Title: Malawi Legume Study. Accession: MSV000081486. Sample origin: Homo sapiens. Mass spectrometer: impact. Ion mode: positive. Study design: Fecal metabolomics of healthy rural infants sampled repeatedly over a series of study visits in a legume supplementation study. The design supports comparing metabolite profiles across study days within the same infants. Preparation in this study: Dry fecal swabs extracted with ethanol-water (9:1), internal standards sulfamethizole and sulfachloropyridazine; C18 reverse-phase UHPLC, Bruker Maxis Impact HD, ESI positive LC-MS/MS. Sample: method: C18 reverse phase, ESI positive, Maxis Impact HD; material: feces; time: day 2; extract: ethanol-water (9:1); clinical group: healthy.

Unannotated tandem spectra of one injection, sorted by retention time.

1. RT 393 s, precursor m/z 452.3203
mz,intensity
452.3197,100
280.3031,45
313.2773,31
298.3175,17
281.3075,13
434.3115,8
450.3003,8
314.2805,8
409.2715,5
282.3140,5
155.0138,5
450.3732,5
378.2820,5
436.2890,4
333.3284,4
278.2850,4
282.2773,4
296.2972,3

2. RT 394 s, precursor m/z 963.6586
mz,intensity
482.3331,100
341.3088,50
483.3392,17
483.3661,16
342.3117,15
184.0747,11
464.3211,11
480.3514,11
510.3642,11
104.1079,7
963.6517,6
504.3309,4
482.2616,4
343.3162,4
367.2844,4
484.3404,3
310.3115,3
465.3288,3

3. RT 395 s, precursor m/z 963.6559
mz,intensity
482.3307,100
341.3116,44
483.3326,25
480.3444,11
342.3131,10
184.0758,10
421.2752,6
510.3584,6
310.3132,6
464.3090,6
963.6556,5
572.3827,4
481.3540,4
484.3400,3
341.2686,3
339.2930,3
104.1117,3
465.3318,3

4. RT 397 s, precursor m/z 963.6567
mz,intensity
482.3319,100
341.3099,67
483.3325,22
464.3200,10
184.0744,10
342.3142,9
480.3512,9
963.6487,7
572.3759,7
310.3164,6
421.2806,5
484.3352,3
216.0643,3
510.3636,3
481.3558,3
125.0002,3
573.3859,3
343.3091,2

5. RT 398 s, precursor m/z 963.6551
mz,intensity
482.3305,100
341.3106,59
483.3337,25
342.3126,10
963.6526,9
480.3517,7
184.0760,6
572.3780,6
464.3220,6
484.3352,6
310.3122,5
421.2788,3
524.3786,3
481.3570,2
216.0674,2
220.0430,2
573.3904,2

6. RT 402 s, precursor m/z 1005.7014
mz,intensity
524.3774,100
184.0756,56
525.3813,27
526.3815,4
185.0779,3
506.3610,3
482.3678,3
104.1084,3
341.3097,2

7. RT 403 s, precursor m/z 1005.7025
mz,intensity
524.3784,100
184.0757,37
525.3818,27
526.3820,5
104.1065,3
506.3640,2

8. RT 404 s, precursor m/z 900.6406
mz,intensity
546.3605,100
487.2864,37
547.3632,24
104.1083,12
488.2887,8
146.9834,5
548.3712,5
341.3093,4
489.2924,3
342.3098,2
374.2661,2

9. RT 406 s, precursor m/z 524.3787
mz,intensity
524.3784,100
184.0756,80
104.1078,25
125.0011,7
506.3679,6
185.0786,5
86.0972,3
341.3099,3
258.1131,2
507.3708,2

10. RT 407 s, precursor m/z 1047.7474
mz,intensity
524.3774,100
184.0753,62
1047.7483,56
525.3819,27
506.3673,5
526.3848,5
104.1077,4
185.0784,3
258.1132,2
546.3577,2

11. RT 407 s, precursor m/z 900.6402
mz,intensity
546.3594,100
487.2858,39
547.3618,28
104.1077,9
488.2902,8
341.3082,6
548.3679,4
146.9833,3

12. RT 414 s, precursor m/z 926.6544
mz,intensity
546.3575,100
487.2863,43
547.3642,42
104.1065,19
488.2883,10
341.3053,8
546.2933,5
548.3693,5
489.2831,5
524.3732,4
146.9819,3
922.0314,3

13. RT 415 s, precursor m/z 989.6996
mz,intensity
524.3755,100
184.0753,41
525.3791,28
546.3527,7
526.3790,7
104.1073,6
487.2844,4
185.0775,4
547.3602,4
341.3092,3
506.3646,3
258.1079,3
504.3079,2

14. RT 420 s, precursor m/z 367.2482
mz,intensity
367.2503,100
365.3576,13
309.2823,7
365.1294,5
365.3193,4
132.1028,3
279.2323,3
365.2751,3
128.0472,2
85.0277,2
291.2664,2
154.1367,2
303.2377,2
307.1870,2
87.1029,2
145.1003,2
347.3061,2
365.0575,2

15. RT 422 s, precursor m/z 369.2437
mz,intensity
350.2614,100
331.2204,35
350.7652,30
112.0272,17
309.2810,14
86.0957,11
313.2094,10
109.0987,9
223.0580,8
81.0739,8
352.3645,6
349.2364,6
350.1987,6
359.2657,6
83.0788,6
355.3077,6
132.0985,6
310.2865,5

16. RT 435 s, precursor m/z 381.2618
mz,intensity
379.2839,100
381.2626,69
291.2695,12
365.3077,6
273.2597,4

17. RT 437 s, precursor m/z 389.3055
mz,intensity
389.3055,100
387.1876,7
189.0824,7
387.2858,7
387.3162,6
319.3030,5
137.0763,5
341.3261,5
150.0578,5
229.0162,4
123.0480,4
199.1451,4
170.0739,4
135.0908,4
263.2112,4
263.8130,4
325.1955,4
350.3030,4

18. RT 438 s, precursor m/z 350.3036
mz,intensity
350.3047,100
348.2603,4
348.3448,4
184.0748,2
305.1325,2
151.0997,2
217.1292,2
339.2509,2
179.1409,1
237.1159,1
291.1237,1
293.1315,1
111.0791,1
133.0679,1
138.0895,1
109.0755,1
149.0112,1
149.1291,1

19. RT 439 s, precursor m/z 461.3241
mz,intensity
461.3262,100
427.3589,21
165.0913,17
294.3155,11
443.3131,10
191.1048,6
312.3261,6
357.3134,6
397.2698,5
292.2957,4
419.2076,4
415.2914,4
206.1218,4
444.3141,3
445.3219,3
459.2114,3
428.3531,3
458.4112,3

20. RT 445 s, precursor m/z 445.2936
mz,intensity
445.2921,100
165.0927,13
429.3339,13
167.0725,7
443.2280,7
443.2927,6
159.0934,4
398.3384,4
117.0231,4
136.0765,4
427.9117,4
93.0487,3
349.3678,3
385.3004,3
401.2477,3
443.3266,3
322.3466,3
442.0940,3

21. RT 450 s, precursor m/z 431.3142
mz,intensity
431.3138,100
166.0856,15
120.0808,15
429.3798,6
428.3763,4
167.0899,3
85.0286,3
121.0841,1
131.0682,1
155.0098,1
394.2930,1
311.2936,1
384.3206,1
335.3124,1
144.1022,1
83.0860,1
429.2815,1
413.3266,1

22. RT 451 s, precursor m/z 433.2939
mz,intensity
433.2940,100
431.3150,23
120.0803,11
166.0860,10
121.0848,3
167.0913,2
337.2763,1
365.3088,1
95.0871,1
430.3711,1

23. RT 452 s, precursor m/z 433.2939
mz,intensity
433.2941,100
120.0811,13
166.0864,13
431.3206,5
167.0906,4
121.0834,3
430.3344,1
337.2694,1
131.0482,1
359.2646,1
431.2178,1

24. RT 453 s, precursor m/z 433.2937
mz,intensity
433.2942,100
166.0855,28
120.0810,25
431.3161,15
167.0899,8
121.0838,6
430.3329,2
168.0929,1
103.0551,1
131.0699,1
95.0915,1
386.3475,1
387.3536,1
93.0704,1
155.0072,1
149.0588,1
265.2527,1
393.4799,1

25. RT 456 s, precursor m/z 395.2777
mz,intensity
395.2773,100
132.1015,13
86.0962,7
313.2736,1
393.2963,1
378.3290,1
350.3410,1
81.0685,1
393.3878,1
133.1056,1
121.1024,1
393.3327,1

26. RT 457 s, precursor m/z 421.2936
mz,intensity
421.2935,100
419.3333,13
418.3277,4
282.1350,4
419.3987,3
252.1275,3
419.2603,3
79.0543,2
402.3216,2
155.0071,2
336.2757,2
362.3210,2
120.0816,2
311.2553,2
222.1217,2
229.1300,2
110.0711,2
419.2071,2

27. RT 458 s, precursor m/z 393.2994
mz,intensity
393.2982,100
391.3192,11
132.1028,5
86.0975,2
375.3395,2
376.3433,1
391.3833,1
161.1031,1
350.3358,1
236.9287,1
353.2855,1
357.3239,1
321.3246,1
157.0912,1
195.1268,1
335.2796,1
329.2551,1
358.2998,1

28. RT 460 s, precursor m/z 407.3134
mz,intensity
407.3134,100
405.2955,8
358.3180,3
389.3879,3
236.2338,2
109.1033,2
191.1068,2
293.1485,2
197.1623,2
169.1258,2
405.3887,2
360.3136,1
405.3599,1
405.1678,1
252.1612,1
351.3151,1
110.1062,1
96.0849,1

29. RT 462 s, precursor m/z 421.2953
mz,intensity
421.2954,100
113.0221,4
85.0292,3
144.1024,3
333.2799,3
331.2599,3
132.1010,3
419.4010,3
419.3623,3
282.1374,2
120.0801,2
133.0996,2
189.1428,2
109.0966,2
404.3627,2
87.0447,2
207.1028,2
363.2524,2

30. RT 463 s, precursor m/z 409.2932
mz,intensity
409.2931,100
407.3131,35
407.2378,2
407.3979,1
366.3674,1

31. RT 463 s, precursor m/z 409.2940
mz,intensity
409.2929,100
407.3125,42
407.4019,2
407.2572,2
95.0848,2
109.1056,2
159.1008,2
161.1335,2
407.1858,1
245.2328,1
391.3240,1
263.2430,1
334.1996,1
137.0629,1
391.3507,1

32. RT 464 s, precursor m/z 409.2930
mz,intensity
407.3151,100
409.2938,40
407.4036,3
107.0829,3
163.0767,3
237.1103,3
135.1123,3
95.0891,3
191.1027,2
109.1020,2
361.3238,2
407.1980,2

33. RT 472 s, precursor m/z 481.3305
mz,intensity
339.2306,100
481.3300,25
341.3067,17
340.2326,12
308.2958,9
165.0885,7
479.4294,4
464.2766,4
97.1005,3
341.2432,3
380.2538,3
478.3229,3
339.1902,3
342.3069,3
479.3087,3
465.3326,3
121.0666,3
297.2748,2

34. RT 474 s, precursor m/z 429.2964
mz,intensity
429.2949,100
327.2305,52
85.0283,25
427.3586,17
427.3115,11
427.2346,9
86.0323,8
427.3959,8
84.0844,7
326.3085,7
427.1791,7
109.1001,7
123.1270,6
215.0511,6
281.2410,6
328.2321,6
259.0921,6
349.3036,6

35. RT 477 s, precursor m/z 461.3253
mz,intensity
461.3257,100
294.3217,7
458.3455,5
149.1300,4
459.3535,4
459.2558,3
416.3830,3
299.2522,3
234.9202,3
235.2146,3
349.3235,3
86.0983,3
312.3195,3
361.3634,3
142.1145,3
165.0907,3
142.9694,2
167.0845,2

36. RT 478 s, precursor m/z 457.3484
mz,intensity
457.3478,100
298.2574,25
455.3164,10
240.2712,10
86.0975,7
299.2547,7
95.0849,6
341.2466,6
116.0542,5
283.2846,5
313.2254,5
454.4518,5
282.2813,5
354.3412,4
455.3492,4
169.1072,4
255.2190,4
335.2889,4

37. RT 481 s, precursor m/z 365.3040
mz,intensity
365.3040,100
365.1401,1

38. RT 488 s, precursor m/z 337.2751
mz,intensity
127.0403,100
337.2770,86
317.2950,52
335.3062,50
101.0228,15
318.2953,15
298.3109,11
128.0409,9
123.0879,6
135.0858,6
122.0847,5
335.1523,5
296.1562,4
335.1897,4
234.2061,4
111.0814,4
121.0765,4
175.1181,4

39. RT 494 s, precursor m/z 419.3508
mz,intensity
419.3488,100
417.3112,15
97.1003,14
417.4066,11
253.1192,11
402.3465,9
167.0520,9
111.1160,8
176.9740,8
264.2566,8
81.0720,7
189.1496,7
199.0042,7
360.3380,7
379.6525,7
122.9702,6
134.9839,6
171.1387,6

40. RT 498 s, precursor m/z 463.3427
mz,intensity
463.3423,100
461.3748,4
461.4072,3
294.3199,3
461.1678,2
418.3385,2
461.3030,2
155.0127,2
253.1447,1
334.2741,1
339.2843,1
262.2516,1
422.3547,1
434.3443,1
460.3485,1
123.9983,1
170.9129,1
341.2882,1

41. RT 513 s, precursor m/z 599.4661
mz,intensity
599.4643,100
597.4362,26
319.2262,19
439.3676,8
232.0738,8
596.6053,6
596.3777,6
597.3626,5
463.2094,4
597.2277,4
333.1506,4
321.2403,4
517.8196,4
558.0208,4
322.2736,3
87.0432,3
162.1312,3
184.0769,3

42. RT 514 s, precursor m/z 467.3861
mz,intensity
467.3833,100
465.3629,34
365.3006,13
465.2448,11
425.3241,6
159.0957,6
203.0240,6
447.4218,6
368.3483,5
121.0998,5
263.2397,5
177.0855,5
177.1240,4
407.2281,4
167.1444,4
182.1545,4
261.2282,4
383.1789,4

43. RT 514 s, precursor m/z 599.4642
mz,intensity
597.4353,100
599.4608,66
320.2207,7
519.3195,7
597.2925,7
596.4992,6
355.2661,5
293.2108,5
579.4828,5
597.3489,5
597.4900,5
124.0712,4
319.2193,4
528.2768,4
208.0706,4
283.2872,4
561.4835,4
137.0545,4

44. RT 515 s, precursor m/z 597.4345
mz,intensity
597.4343,100
307.1953,13
326.2819,10
595.3275,10
535.3256,10
594.4152,10
204.0942,9
293.2108,9
104.9986,8
167.1097,8
128.0250,8
343.2235,8
230.0521,8
336.3633,8
355.2866,8
192.0961,7
576.5770,7
595.2623,7

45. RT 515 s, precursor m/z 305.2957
mz,intensity
305.2950,100
123.0897,14
216.1353,1
303.3536,1
210.8081,1
109.0742,1
124.0953,1
202.0472,1
137.1138,1
80.0493,1
288.2627,1
262.2484,1
265.1398,1
110.0823,1
219.2142,1
135.0921,1
303.1543,1
179.1505,1

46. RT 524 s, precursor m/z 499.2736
mz,intensity
499.2720,100
455.3137,45
456.3199,36
497.2542,17
184.0772,16
497.3543,14
87.0395,11
315.1495,11
497.4088,11
181.0786,10
356.2905,10
497.1929,10
313.2793,10
497.1653,10
163.0839,9
369.3579,9
138.0635,9
294.1732,8

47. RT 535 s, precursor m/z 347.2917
mz,intensity
347.2950,100
210.8208,9
137.0557,7
320.2903,7
137.0956,6
345.1759,6
148.0471,5
197.0760,5
307.0969,5
290.2490,5
302.1599,5
310.1246,5
140.0834,5
209.0690,5
293.2155,5
259.1367,4
287.0735,4
338.9885,4

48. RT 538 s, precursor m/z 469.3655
mz,intensity
469.3636,100
467.3937,9
467.2528,8
100.0730,5
296.2801,4
408.2539,4
109.0570,4
241.1143,4
456.5376,4
124.0763,4
107.0818,3
182.1170,3
240.1510,3
367.1756,3
420.4102,3
424.1859,3
157.0985,3
255.1295,3

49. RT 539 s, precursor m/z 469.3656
mz,intensity
469.3654,100
467.2515,4
467.3856,3
466.3658,3
133.0863,3
176.0818,2
462.9278,2
323.1696,2
466.4448,2
467.2155,2
279.1225,2
316.2424,2
467.2880,2
258.8978,2
295.1195,2
466.9968,2
467.7932,2
219.1016,2

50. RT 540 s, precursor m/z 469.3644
mz,intensity
469.3625,100
466.4368,12
283.1802,11
466.4081,10
467.4536,10
467.3676,9
467.2266,9
101.0728,7
467.2690,7
366.9813,7
467.8283,7
133.0916,6
83.0586,6
241.1021,6
203.1258,6
158.0875,5
190.1642,5
198.0899,5

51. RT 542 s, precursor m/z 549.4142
mz,intensity
549.4141,100
262.2521,24
265.1765,20
534.4846,20
547.4529,12
516.4781,10
285.2427,9
546.4692,8
547.3405,7
547.3800,6
355.2449,6
528.4869,5
546.4292,5
280.2599,5
266.1944,5
487.2760,4
235.1673,4
263.1762,4

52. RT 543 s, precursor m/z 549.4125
mz,intensity
549.4110,100
534.4874,50
262.2516,44
280.2655,19
535.4902,14
265.1864,10
516.4736,8
547.4288,7
263.2577,7
264.2705,7
149.1298,7
516.5220,7
547.3860,7
547.5244,6
121.1003,6
120.0802,5
167.0387,5
341.3187,5

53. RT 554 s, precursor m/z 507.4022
mz,intensity
264.2689,100
492.4770,75
236.2372,64
493.4813,18
252.2697,13
254.2477,12
282.2771,11
265.2721,10
474.4666,9
224.2364,8
507.4030,8
237.2418,5
475.4716,3
253.2715,2
492.4004,2
283.2790,2

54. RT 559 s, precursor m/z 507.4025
mz,intensity
507.4036,100
236.2407,13
492.4764,7
264.2714,6
505.2993,6
504.4243,5
279.2446,3
504.4778,3
282.2881,3
237.2232,2
417.3665,2
252.2682,2
264.2406,2
475.7329,2
254.2465,2
472.2685,2
95.0801,2
487.2234,2

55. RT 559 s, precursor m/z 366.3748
mz,intensity
366.3729,100
85.1020,15
364.2138,14
259.2515,9
305.1367,9
252.8798,8
83.0889,8
236.1961,8
256.1949,8
197.1033,8
251.2532,8
237.1152,7
96.0904,7
115.0742,7
181.0774,7
236.2420,6
95.0859,6
251.0867,6

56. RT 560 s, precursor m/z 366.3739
mz,intensity
366.3745,100
101.0719,23
249.1087,17
326.0681,15
86.0602,14
166.1493,14
278.1115,12
222.2215,12
123.0421,11
293.1293,11
327.3246,11
109.0977,11
151.1454,10
225.1181,10
249.1803,10
329.1703,10
221.1195,9
309.1278,9

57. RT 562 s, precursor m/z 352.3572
mz,intensity
352.3596,100
125.0559,7
209.0808,7
334.3442,7
262.0524,6
283.1245,6
295.1854,6
97.1053,6
151.0987,6
221.2231,6
223.1318,6
163.1085,5
275.2826,5
147.0788,5
254.1429,5
277.1797,5
310.7157,5
83.0731,5

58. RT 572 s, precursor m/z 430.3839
mz,intensity
165.0908,100
430.3795,94
166.0943,30
149.0931,17
205.1216,14
122.0775,11
187.1134,11
163.1104,10
175.1158,10
401.3377,10
206.1141,9
191.0979,8
111.1190,8
121.0646,7
164.0734,7
414.3082,7
173.1300,7
203.1091,7

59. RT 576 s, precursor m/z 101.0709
mz,intensity
101.0708,100
83.0850,10

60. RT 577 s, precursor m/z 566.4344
mz,intensity
566.4371,100
280.2045,27
563.3745,14
310.3167,12
196.1116,11
210.1266,11
228.1740,11
546.5273,11
282.2816,10
359.2751,9
549.4349,8
376.2626,8
190.1581,7
480.3582,7
177.1636,7
346.2478,7
197.1301,7
298.2185,6

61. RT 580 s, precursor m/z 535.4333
mz,intensity
535.4330,100
264.2709,22
520.5083,19
282.2816,16
252.2756,12
265.2685,12
264.2398,11
516.4797,10
532.4396,10
532.3751,10
532.4979,9
157.1073,7
175.1511,7
532.3050,7
533.2316,6
533.3239,6
163.1405,6
477.0217,6

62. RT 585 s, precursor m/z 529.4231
mz,intensity
529.4240,100
527.4461,24
526.5171,16
509.5185,15
309.2220,9
509.4753,9
526.2744,9
355.1593,8
283.2567,8
527.5373,8
183.1796,7
245.1642,7
495.4296,7
196.0662,6
329.2453,6
475.2389,6
305.2944,6
315.2757,6

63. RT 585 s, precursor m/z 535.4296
mz,intensity
264.2690,100
520.5098,42
282.2789,14
265.2720,12
252.2682,10
521.5130,8
502.4991,5
236.2372,2

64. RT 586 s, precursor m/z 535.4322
mz,intensity
264.2688,100
520.5095,42
282.2794,15
265.2718,13
252.2693,10
521.5125,8
502.4993,5
236.2363,2

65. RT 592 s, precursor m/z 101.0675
mz,intensity
101.0699,100
83.0872,5

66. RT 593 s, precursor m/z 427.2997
mz,intensity
427.3040,100
85.0271,12
425.2979,11
273.1345,10
425.2108,9
111.0450,8
379.7679,8
173.0784,8
85.0527,7
265.2493,7
295.1036,7
109.0646,6
235.1354,6
157.1007,6
423.3308,6
95.0872,6
223.0876,6
255.1168,6

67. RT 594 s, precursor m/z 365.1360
mz,intensity
365.1344,100
363.3337,19
335.3036,16
363.1529,8
164.0817,8
363.2154,8
150.0252,7
126.0563,5
363.1781,5
236.1132,5
363.2806,5
123.0416,5
85.0279,5
265.0831,5
293.1662,4
335.2417,4
130.0644,4
362.3602,4

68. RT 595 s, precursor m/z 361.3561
mz,intensity
361.3573,100
163.0743,17
359.2326,14
136.0969,11
359.1612,10
123.0933,8
299.1966,8
257.0994,7
195.1342,7
305.0941,7
134.0662,7
357.3156,6
141.0880,6
177.1302,6
271.0703,6
325.1880,6
272.1799,5
327.1430,5

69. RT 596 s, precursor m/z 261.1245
mz,intensity
189.0905,100
122.1530,84
207.1235,84
259.1479,68
179.0867,54
124.0782,51
197.9843,49

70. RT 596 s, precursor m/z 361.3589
mz,intensity
361.3563,100
123.0900,7
359.3294,7
359.2415,5
265.1344,4
109.1008,4
159.9721,4
122.0858,4
163.0733,4
301.1776,4
124.0870,3
347.2745,3
281.0195,3
359.0726,3
359.2135,3
317.0904,3
334.3384,3
193.0818,3

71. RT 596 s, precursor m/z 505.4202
mz,intensity
503.2885,100
505.4187,65
399.2357,19
457.2727,15
307.1630,13
411.2791,12
153.0588,10
319.0478,10
443.9420,10
459.1891,9
241.0913,8
417.1695,8
502.3455,7
266.2136,7
357.1920,7
449.2316,7
101.0574,7
195.0592,7

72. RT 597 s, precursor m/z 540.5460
mz,intensity
522.5283,100
264.2683,63
284.2946,55
256.2647,49
520.5114,27
266.2856,23
502.5013,21
252.2643,19
537.4821,19
524.5212,19
523.5280,18
254.2879,17
282.2778,15
267.2850,14
265.2682,13
285.2947,13
300.2913,13
285.3120,12

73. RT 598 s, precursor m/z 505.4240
mz,intensity
505.4227,100
503.2794,35
457.2831,12
144.0865,4
151.0916,3
270.9187,3
183.1025,3
445.4104,3
494.9270,3
503.4390,3
377.3804,3
84.0872,3
458.2857,3
503.3663,3
226.2251,2
447.1841,2
461.2459,2
111.0931,2

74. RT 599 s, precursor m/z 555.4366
mz,intensity
555.4364,100
327.2274,41
273.1801,25
278.2845,19
534.5270,18
553.3373,15
87.0435,14
328.2229,12
535.5231,12
264.2722,11
553.8416,10
237.1080,7
516.5063,7
553.2709,6
553.4761,6
327.1367,6
552.6251,6
133.0875,5
